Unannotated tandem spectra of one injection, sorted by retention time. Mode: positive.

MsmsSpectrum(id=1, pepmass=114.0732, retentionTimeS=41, MZ=[72.9371,90.9477,91.0574,108.9583,72.0808,73.0468], RelativeIntensity=[100,65,18,16,4,4])

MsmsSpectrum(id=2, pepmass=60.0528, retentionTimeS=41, MZ=[60.0527,52.9710], RelativeIntensity=[100,1])

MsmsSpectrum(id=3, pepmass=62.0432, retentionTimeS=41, MZ=[62.0432,59.5216,59.4486], RelativeIntensity=[100,3,2])

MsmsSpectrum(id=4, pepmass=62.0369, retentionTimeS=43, MZ=[62.0369,59.5214,54.2277], RelativeIntensity=[100,7,3])

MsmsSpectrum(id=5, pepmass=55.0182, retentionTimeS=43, MZ=[53.0389,53.0025,55.0182,51.0233], RelativeIntensity=[100,41,17,3])

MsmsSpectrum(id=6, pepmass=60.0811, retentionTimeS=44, MZ=[60.0810,54.0058], RelativeIntensity=[100,1])

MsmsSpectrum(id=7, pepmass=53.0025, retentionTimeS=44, MZ=[53.0026,51.0233,50.0155], RelativeIntensity=[100,3,1])

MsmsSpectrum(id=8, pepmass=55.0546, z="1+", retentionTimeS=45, MZ=[55.0546,53.0390,53.0026,51.0233], RelativeIntensity=[100,33,15,2])

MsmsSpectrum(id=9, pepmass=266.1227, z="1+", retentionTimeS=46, MZ=[241.0910,243.1071,199.0444,156.9974,197.0291,266.1246,142.9817,159.0131,185.0282,116.9659], RelativeIntensity=[100,51,48,40,12,9,9,6,6,5])

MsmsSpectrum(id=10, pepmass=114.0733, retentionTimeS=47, MZ=[72.9371,90.9476,91.0573,108.9583,72.0808,73.0468,86.0713], RelativeIntensity=[100,64,18,18,4,4,2])

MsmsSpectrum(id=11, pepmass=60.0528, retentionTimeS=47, MZ=[60.0447,60.0528,60.0810,58.9145], RelativeIntensity=[100,79,55,1])

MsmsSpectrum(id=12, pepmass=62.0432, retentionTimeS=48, MZ=[62.0432,59.5213], RelativeIntensity=[100,5])

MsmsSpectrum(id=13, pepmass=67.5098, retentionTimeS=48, MZ=[56.9650,65.0388,67.5100,58.7824,53.8020,51.2212], RelativeIntensity=[100,18,7,7,6,5])

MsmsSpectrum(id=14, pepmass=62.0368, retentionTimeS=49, MZ=[62.0369,59.5214,56.8499], RelativeIntensity=[100,5,3])

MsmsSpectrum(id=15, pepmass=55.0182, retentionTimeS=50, MZ=[53.0389,53.0026,55.0181,51.0233], RelativeIntensity=[100,42,10,5])

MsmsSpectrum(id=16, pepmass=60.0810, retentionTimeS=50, MZ=[60.0446,60.0527,60.0810], RelativeIntensity=[100,87,61])

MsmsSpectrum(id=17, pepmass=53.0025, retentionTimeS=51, MZ=[53.0026,51.0233,50.0156], RelativeIntensity=[100,2,1])

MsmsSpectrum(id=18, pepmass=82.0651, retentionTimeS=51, MZ=[71.0292,80.0577,80.0346,58.9980,77.0083,82.0651,54.0423,56.9651], RelativeIntensity=[100,38,33,30,28,17,7,6])

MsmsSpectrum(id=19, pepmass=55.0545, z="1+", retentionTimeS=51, MZ=[55.0546,53.0389,53.0025,51.0233], RelativeIntensity=[100,39,19,2])

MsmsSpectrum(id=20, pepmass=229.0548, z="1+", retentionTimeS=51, MZ=[144.9610,187.0080,116.9661,229.0545,218.9280,57.0703], RelativeIntensity=[100,24,11,7,4,3])

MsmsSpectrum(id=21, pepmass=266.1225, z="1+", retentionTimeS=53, MZ=[241.0914,243.1071,199.0445,156.9976,197.0289,266.1230,185.0284,142.9816,159.0131,116.9661], RelativeIntensity=[100,48,43,28,13,12,8,8,6,4])

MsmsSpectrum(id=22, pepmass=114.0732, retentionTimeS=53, MZ=[72.9371,90.9476,91.0573,108.9583,72.0808,73.0468,86.0712], RelativeIntensity=[100,64,19,16,4,4,2])

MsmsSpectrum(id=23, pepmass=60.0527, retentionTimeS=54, MZ=[60.0447,60.0528,60.0810], RelativeIntensity=[100,80,56])

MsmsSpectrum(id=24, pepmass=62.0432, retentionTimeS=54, MZ=[62.0432,59.5214,51.0437,57.5263], RelativeIntensity=[100,4,2,2])

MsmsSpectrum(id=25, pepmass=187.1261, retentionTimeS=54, MZ=[88.0215,187.1265,144.9613,83.0856,163.9401,116.9663,90.9476,181.9509,145.1328,123.9451], RelativeIntensity=[100,85,43,13,10,8,8,7,7,6])

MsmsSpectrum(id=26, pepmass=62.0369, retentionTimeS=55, MZ=[62.0369,59.5214], RelativeIntensity=[100,5])

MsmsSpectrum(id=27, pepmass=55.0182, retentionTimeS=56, MZ=[53.0389,53.0025,55.0181,51.0233], RelativeIntensity=[100,45,13,3])

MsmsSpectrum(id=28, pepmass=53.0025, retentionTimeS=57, MZ=[53.0025,51.0233,50.0154], RelativeIntensity=[100,3,1])

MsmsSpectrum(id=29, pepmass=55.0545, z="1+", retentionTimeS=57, MZ=[55.0546,53.0389,53.0025,51.0234], RelativeIntensity=[100,36,17,2])

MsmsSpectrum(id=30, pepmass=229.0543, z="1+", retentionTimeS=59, MZ=[144.9611,187.0083,116.9662,165.0008,229.0557,92.0802,75.8743,72.0794], RelativeIntensity=[100,39,15,5,5,5,4,4])

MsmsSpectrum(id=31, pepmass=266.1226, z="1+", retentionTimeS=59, MZ=[241.0911,243.1069,199.0444,156.9974,197.0286,266.1241,142.9819,185.0284,116.9662,201.0606], RelativeIntensity=[100,53,53,34,16,11,10,9,7,6])

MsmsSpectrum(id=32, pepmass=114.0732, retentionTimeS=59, MZ=[72.9371,90.9476,91.0573,108.9582,73.0468,72.0808,86.0712], RelativeIntensity=[100,63,18,17,4,4,2])

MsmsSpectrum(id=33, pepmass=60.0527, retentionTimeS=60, MZ=[60.0447,60.0528,60.0810], RelativeIntensity=[100,90,67])

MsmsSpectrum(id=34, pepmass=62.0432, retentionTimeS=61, MZ=[62.0432,59.5213,60.1762,59.7634,58.2911], RelativeIntensity=[100,5,2,2,2])

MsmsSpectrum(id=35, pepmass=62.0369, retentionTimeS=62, MZ=[62.0369,59.5214,52.2788,51.7056], RelativeIntensity=[100,4,3,3])

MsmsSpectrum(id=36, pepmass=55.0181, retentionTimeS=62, MZ=[53.0390,53.0026,55.0181,51.0233], RelativeIntensity=[100,41,14,4])

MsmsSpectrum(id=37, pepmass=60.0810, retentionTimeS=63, MZ=[60.0447,60.0528,60.0810,59.9611], RelativeIntensity=[100,77,59,1])

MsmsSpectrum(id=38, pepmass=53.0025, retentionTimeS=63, MZ=[53.0026,51.0233,50.0155], RelativeIntensity=[100,3,1])

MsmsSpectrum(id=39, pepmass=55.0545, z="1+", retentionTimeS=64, MZ=[55.0545,53.0389,53.0026,51.0233], RelativeIntensity=[100,37,14,2])

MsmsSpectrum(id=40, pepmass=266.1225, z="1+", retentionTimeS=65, MZ=[241.0910,199.0445,243.1070,156.9976,197.0284,142.9817,185.0287,266.1260,159.0133,237.9077], RelativeIntensity=[100,59,56,35,19,11,10,8,5,5])

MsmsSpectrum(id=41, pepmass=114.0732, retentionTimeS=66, MZ=[72.9371,90.9476,91.0573,108.9582,72.0808,73.0467,86.0711], RelativeIntensity=[100,63,17,17,4,4,2])

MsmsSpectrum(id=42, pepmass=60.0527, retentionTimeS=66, MZ=[60.0527,54.0059], RelativeIntensity=[100,1])

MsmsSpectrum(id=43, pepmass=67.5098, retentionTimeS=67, MZ=[56.9651,65.0388,67.5102,60.8464,58.9093,56.3911], RelativeIntensity=[100,15,7,7,6,5])

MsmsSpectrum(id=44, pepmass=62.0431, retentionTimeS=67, MZ=[62.0433,59.5213,50.7499], RelativeIntensity=[100,4,2])

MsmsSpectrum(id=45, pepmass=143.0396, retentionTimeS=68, MZ=[120.0236,97.0076,72.9371,114.9647,132.9771,119.9507,90.9477,87.0916,125.0233,102.0128], RelativeIntensity=[100,20,8,8,7,7,6,5,5,4])

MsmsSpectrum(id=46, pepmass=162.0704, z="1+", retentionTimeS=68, MZ=[139.0293,120.0235,97.0077,125.0024,116.9721,121.0182,117.9801], RelativeIntensity=[100,22,18,16,8,7,7])

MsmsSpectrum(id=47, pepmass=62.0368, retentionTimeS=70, MZ=[62.0369,59.5214,58.3418], RelativeIntensity=[100,10,3])

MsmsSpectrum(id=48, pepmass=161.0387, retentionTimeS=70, MZ=[125.0025,97.0076,106.9919,133.0077,132.9687,78.9970,161.0383,150.9800,116.9745,55.0546], RelativeIntensity=[100,47,31,13,8,6,6,5,4,4])

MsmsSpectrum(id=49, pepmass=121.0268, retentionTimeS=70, MZ=[121.0272,97.0076,78.9970,84.9597,60.9866,103.0164,93.0699], RelativeIntensity=[100,93,12,4,4,3,3])

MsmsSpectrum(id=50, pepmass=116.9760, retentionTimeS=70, MZ=[97.0076,116.9723,57.9351,78.9970,80.9451,69.0336,72.9372,90.9477,98.9839,72.0444], RelativeIntensity=[100,34,33,10,9,7,6,4,4,3])

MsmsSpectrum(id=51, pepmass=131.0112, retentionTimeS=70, MZ=[97.0076,125.9610,121.0272,78.9970,107.9503,120.0235,71.9293,89.9399,131.0114,88.0755], RelativeIntensity=[100,15,13,10,10,8,7,7,3,3])

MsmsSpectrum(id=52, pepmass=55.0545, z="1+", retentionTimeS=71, MZ=[55.0545,53.0389,53.0025,50.0154,51.0233], RelativeIntensity=[100,39,17,1,1])

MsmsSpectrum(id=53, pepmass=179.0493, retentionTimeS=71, MZ=[125.0025,179.0492,106.9919,161.0386,161.0025,97.0077,132.9695,151.0182,133.0644,133.0073], RelativeIntensity=[100,98,35,35,22,22,9,6,5,5])

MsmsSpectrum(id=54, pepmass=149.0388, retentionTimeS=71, MZ=[139.0291,97.0076,121.0277,131.0117,125.9610,130.9662,120.0236,107.9503,121.0084,78.9968], RelativeIntensity=[100,68,32,17,16,13,10,9,8,8])

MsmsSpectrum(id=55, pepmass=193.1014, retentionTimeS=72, MZ=[84.9596,139.0294,175.0178,125.0024,151.0544,174.9851,106.9919,193.0977,102.9703,183.0172], RelativeIntensity=[100,87,79,75,67,36,30,28,23,13])

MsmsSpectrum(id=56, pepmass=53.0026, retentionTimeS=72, MZ=[53.0026,51.0233,50.0155], RelativeIntensity=[100,2,1])

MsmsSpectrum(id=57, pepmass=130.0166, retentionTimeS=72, MZ=[97.0076,120.0236,78.9970,102.0219,130.0171,107.0007,88.9902,60.9866], RelativeIntensity=[100,25,15,6,6,6,3,3])

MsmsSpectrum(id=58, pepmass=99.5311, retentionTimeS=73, MZ=[82.0137,58.9980,77.0083,97.0076,56.9651,57.9350,95.0191,78.9969,58.9329,58.9607], RelativeIntensity=[100,91,48,29,13,10,9,6,4,3])

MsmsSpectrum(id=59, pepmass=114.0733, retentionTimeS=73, MZ=[72.9371,90.9476,91.0573,108.9583,72.0808,73.0468,86.0712], RelativeIntensity=[100,64,20,17,4,4,3])

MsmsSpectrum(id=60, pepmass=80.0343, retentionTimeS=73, MZ=[71.0291,56.9651,80.0343,53.0025,77.0128,58.9611,58.9980,77.0083,53.0389,61.0398], RelativeIntensity=[100,90,52,22,19,16,15,11,7,6])

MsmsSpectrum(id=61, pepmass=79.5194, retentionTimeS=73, MZ=[56.9651,67.5100,76.5152,60.9867,71.0291,58.5048,59.5214,77.0127], RelativeIntensity=[100,21,19,12,7,4,3,3])

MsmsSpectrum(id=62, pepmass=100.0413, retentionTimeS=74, MZ=[58.9980,82.0137,77.0083,95.0188,57.9350,58.9329,58.9608], RelativeIntensity=[100,85,65,13,5,4,3])

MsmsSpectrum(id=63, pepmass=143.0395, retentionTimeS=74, MZ=[120.0236,97.0076,84.9596,78.9969,126.0913,102.0216,118.9673,102.0132], RelativeIntensity=[100,21,6,4,3,3,3,3])

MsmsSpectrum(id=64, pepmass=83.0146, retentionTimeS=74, MZ=[71.0292,80.0343,72.0279,59.9988,81.0332,60.0218,58.9980,69.0271,78.0092,55.0546], RelativeIntensity=[100,63,22,15,12,12,10,6,5,5])

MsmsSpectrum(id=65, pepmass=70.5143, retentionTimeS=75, MZ=[56.9651,59.5213,67.5100,68.5265,58.9981,58.5048,50.5160], RelativeIntensity=[100,58,24,23,13,4,2])

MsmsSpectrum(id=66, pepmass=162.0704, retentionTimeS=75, MZ=[139.0287,84.9597,116.9718,117.9797,120.0233,115.9643,132.9666,97.0075,102.9702,114.9561], RelativeIntensity=[100,76,41,40,25,25,24,22,21,21])

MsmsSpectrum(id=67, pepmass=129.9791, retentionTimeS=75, MZ=[97.0076,120.0234,102.0219,107.0008,78.9970,88.9902,120.0322,84.0113,70.9797,125.0112], RelativeIntensity=[100,26,25,22,16,12,11,6,6,5])

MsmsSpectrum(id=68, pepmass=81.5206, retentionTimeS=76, MZ=[58.9981,77.0084,56.9651,79.0542,60.9579,53.0389,78.9970,72.0279], RelativeIntensity=[100,50,15,10,7,4,3,2])

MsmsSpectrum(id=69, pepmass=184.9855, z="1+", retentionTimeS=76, MZ=[174.9846,84.9597,164.9913,157.0337,156.9749,179.9778,166.9576,102.9706,126.0914,155.0072], RelativeIntensity=[100,50,20,17,15,14,11,10,10,9])

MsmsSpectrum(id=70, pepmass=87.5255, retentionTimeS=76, MZ=[56.9651,68.9822,58.9610,69.9829,85.0230,71.9523,76.9287,59.9612,76.0177,73.0788], RelativeIntensity=[100,51,14,11,11,7,6,5,5,5])

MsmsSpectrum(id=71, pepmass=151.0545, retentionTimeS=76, MZ=[128.0193,97.0076,151.0544,100.0243,146.0298,105.0032,118.0349,110.0087,86.9925,82.0138], RelativeIntensity=[100,47,39,37,24,21,16,12,11,9])

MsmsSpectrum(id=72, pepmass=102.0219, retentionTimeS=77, MZ=[97.0076,102.0219,78.9970,60.9867,60.9956,79.0058,84.0113], RelativeIntensity=[100,20,16,6,5,4,3])

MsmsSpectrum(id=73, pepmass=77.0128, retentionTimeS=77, MZ=[56.9651,77.0128,61.0399,58.9981,68.0076,74.9754,56.0022,58.9610,67.5101], RelativeIntensity=[100,62,13,13,10,3,3,3,3])

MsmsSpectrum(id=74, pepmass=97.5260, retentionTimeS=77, MZ=[56.9651,78.9970,72.9371,56.9425,60.9866,90.9477,55.9347], RelativeIntensity=[100,73,28,19,19,12,4])

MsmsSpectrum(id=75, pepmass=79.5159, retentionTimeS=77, MZ=[56.9651,67.5099,76.5151,60.9867,71.0291,77.0128,59.5212], RelativeIntensity=[100,16,15,9,4,3,3])

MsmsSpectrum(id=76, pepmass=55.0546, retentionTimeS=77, MZ=[55.0546,53.0390,53.0026,51.0233], RelativeIntensity=[100,37,18,2])

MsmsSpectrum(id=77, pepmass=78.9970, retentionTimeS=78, MZ=[56.9651,76.5151,78.9970,67.5100,60.9867,58.5048,77.0128], RelativeIntensity=[100,23,22,18,9,3,3])

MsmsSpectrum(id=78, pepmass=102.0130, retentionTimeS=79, MZ=[97.0076,78.9970,60.9955,79.0059,60.9867,84.0113], RelativeIntensity=[100,15,6,5,5,3])

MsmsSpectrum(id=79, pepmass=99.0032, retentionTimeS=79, MZ=[97.0076,99.0032,56.9651,78.9970,57.9351,68.9522,60.9867,71.0491,81.0699,69.0336], RelativeIntensity=[100,74,38,15,13,7,4,3,3,3])

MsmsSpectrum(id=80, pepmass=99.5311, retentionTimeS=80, MZ=[82.0137,58.9980,77.0083,97.0076,57.9351,56.9651,78.9969,95.0188,60.9867,58.9607], RelativeIntensity=[100,91,51,39,12,11,8,7,4,4])

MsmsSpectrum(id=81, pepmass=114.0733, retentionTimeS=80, MZ=[72.9371,90.9476,91.0574,108.9583,73.0468,72.0808,86.0712], RelativeIntensity=[100,64,23,17,6,4,2])

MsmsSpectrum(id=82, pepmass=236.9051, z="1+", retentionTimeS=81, MZ=[218.9482,208.9538,84.9599,122.9245,226.9367,226.9640,208.9257,194.9733,138.0536,180.9310], RelativeIntensity=[100,66,48,34,29,22,18,16,13,13])

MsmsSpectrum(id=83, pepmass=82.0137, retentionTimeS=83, MZ=[71.0291,77.0084,58.9980,80.0343,80.0578,82.0136,62.0238,56.9649,63.8976], RelativeIntensity=[100,65,60,52,6,4,4,3,2])

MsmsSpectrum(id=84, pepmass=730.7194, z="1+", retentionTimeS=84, MZ=[274.8731,122.9244,206.8858,258.8993,190.9119,290.8470,410.8475,342.8606,426.8186,358.8333], RelativeIntensity=[100,87,41,39,34,19,7,6,5,3])

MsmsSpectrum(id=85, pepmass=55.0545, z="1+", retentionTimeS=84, MZ=[55.0546,53.0390,53.0026,51.0233], RelativeIntensity=[100,32,14,2])

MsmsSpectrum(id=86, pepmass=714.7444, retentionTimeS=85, MZ=[274.8731,122.9244,258.8993,190.9118,206.8858,290.8478,342.8592,410.8480,242.9254,394.8752], RelativeIntensity=[100,97,68,37,30,8,8,7,6,4])

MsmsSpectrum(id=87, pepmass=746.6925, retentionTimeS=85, MZ=[274.8730,122.9244,206.8858,290.8470,190.9119,258.8988,426.8221,358.8348,342.8608,442.7954], RelativeIntensity=[100,76,57,41,32,16,8,6,5,3])

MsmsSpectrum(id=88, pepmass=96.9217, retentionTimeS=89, MZ=[78.9972,92.0783,55.9733], RelativeIntensity=[100,57,42])

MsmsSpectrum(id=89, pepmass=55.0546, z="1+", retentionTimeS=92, MZ=[55.0546,53.0390,53.0026,51.0233], RelativeIntensity=[100,38,16,1])

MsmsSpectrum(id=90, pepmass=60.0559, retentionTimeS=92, MZ=[60.0558,60.0810,60.0447,60.0528], RelativeIntensity=[100,71,30,14])

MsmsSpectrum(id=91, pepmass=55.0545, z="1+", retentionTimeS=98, MZ=[55.0546,53.0390,53.0026,51.0234], RelativeIntensity=[100,35,16,2])

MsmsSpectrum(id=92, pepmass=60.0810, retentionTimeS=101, MZ=[60.0810,54.0059], RelativeIntensity=[100,1])

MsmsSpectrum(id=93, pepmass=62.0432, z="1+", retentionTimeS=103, MZ=[62.0432,52.1617], RelativeIntensity=[100,3])

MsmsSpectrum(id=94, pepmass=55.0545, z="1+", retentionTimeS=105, MZ=[55.0546,53.0389,53.0026,51.0233], RelativeIntensity=[100,31,16,2])

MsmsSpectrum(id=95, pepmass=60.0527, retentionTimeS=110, MZ=[60.0528,54.0058], RelativeIntensity=[100,1])

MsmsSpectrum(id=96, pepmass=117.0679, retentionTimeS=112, MZ=[71.0685,70.0652], RelativeIntensity=[100,27])

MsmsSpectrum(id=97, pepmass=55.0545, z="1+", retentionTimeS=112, MZ=[55.0546,53.0389,53.0025,53.0139,51.0235], RelativeIntensity=[100,36,14,2,1])

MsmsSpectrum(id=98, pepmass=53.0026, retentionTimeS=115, MZ=[53.0026,53.0389], RelativeIntensity=[100,14])

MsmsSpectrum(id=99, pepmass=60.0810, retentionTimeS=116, MZ=[60.0810,54.0060], RelativeIntensity=[100,1])

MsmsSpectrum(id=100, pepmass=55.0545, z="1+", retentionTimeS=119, MZ=[55.0546,53.0389,53.0025,51.0233,52.0216,53.0689], RelativeIntensity=[100,40,15,2,1,1])

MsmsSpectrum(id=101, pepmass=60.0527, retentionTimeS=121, MZ=[60.0528,54.0058,53.0025], RelativeIntensity=[100,1,1])

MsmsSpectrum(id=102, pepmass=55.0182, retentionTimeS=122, MZ=[53.0389,53.0026,55.0182,51.0234], RelativeIntensity=[100,38,25,2])

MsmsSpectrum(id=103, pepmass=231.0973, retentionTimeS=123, MZ=[70.0652,231.0997,213.0872,183.1127,174.1127,171.0763,84.0445,81.0335,213.1237,195.0759], RelativeIntensity=[100,59,14,11,8,7,7,7,4,4])

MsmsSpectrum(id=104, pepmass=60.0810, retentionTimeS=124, MZ=[60.0810,54.0060], RelativeIntensity=[100,1])

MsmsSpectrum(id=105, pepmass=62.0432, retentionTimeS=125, MZ=[62.0432,62.0369,62.0322], RelativeIntensity=[100,73,24])

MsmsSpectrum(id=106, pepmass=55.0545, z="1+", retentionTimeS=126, MZ=[55.0546,53.0389,53.0026,51.0232], RelativeIntensity=[100,37,14,1])

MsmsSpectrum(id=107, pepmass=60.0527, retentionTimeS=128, MZ=[60.0527,54.0059], RelativeIntensity=[100,1])

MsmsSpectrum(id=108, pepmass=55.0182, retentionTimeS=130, MZ=[53.0389,53.0025,55.0182,51.0233], RelativeIntensity=[100,44,28,3])

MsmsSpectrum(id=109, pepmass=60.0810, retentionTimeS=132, MZ=[60.0810,54.0059], RelativeIntensity=[100,2])

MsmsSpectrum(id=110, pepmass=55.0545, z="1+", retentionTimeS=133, MZ=[55.0545,53.0389,53.0025,51.0232], RelativeIntensity=[100,33,12,1])

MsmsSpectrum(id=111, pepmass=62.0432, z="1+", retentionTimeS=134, MZ=[62.0432,60.2637], RelativeIntensity=[100,3])

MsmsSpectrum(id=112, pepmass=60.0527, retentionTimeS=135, MZ=[60.0528,54.0059], RelativeIntensity=[100,1])

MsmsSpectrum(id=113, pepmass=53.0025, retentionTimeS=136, MZ=[53.0026,53.0389], RelativeIntensity=[100,13])

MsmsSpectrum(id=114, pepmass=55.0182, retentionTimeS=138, MZ=[53.0389,53.0025,55.0181,51.0234], RelativeIntensity=[100,35,32,3])

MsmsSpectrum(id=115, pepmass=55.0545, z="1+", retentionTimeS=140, MZ=[55.0545,53.0389,53.0025,51.0233], RelativeIntensity=[100,37,16,1])

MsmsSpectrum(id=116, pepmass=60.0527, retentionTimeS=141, MZ=[60.0527,54.0059], RelativeIntensity=[100,1])

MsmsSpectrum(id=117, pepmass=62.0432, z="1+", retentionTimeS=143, MZ=[62.0432,60.5182], RelativeIntensity=[100,2])

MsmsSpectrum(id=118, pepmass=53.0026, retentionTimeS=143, MZ=[53.0025,53.0389], RelativeIntensity=[100,12])

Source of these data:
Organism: Homo sapiens
This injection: material: stool; treatment: vegan diet; extract: lyophilized; method: LC-MS/MS positive, data-dependent MS2 setting IE1
Dataset: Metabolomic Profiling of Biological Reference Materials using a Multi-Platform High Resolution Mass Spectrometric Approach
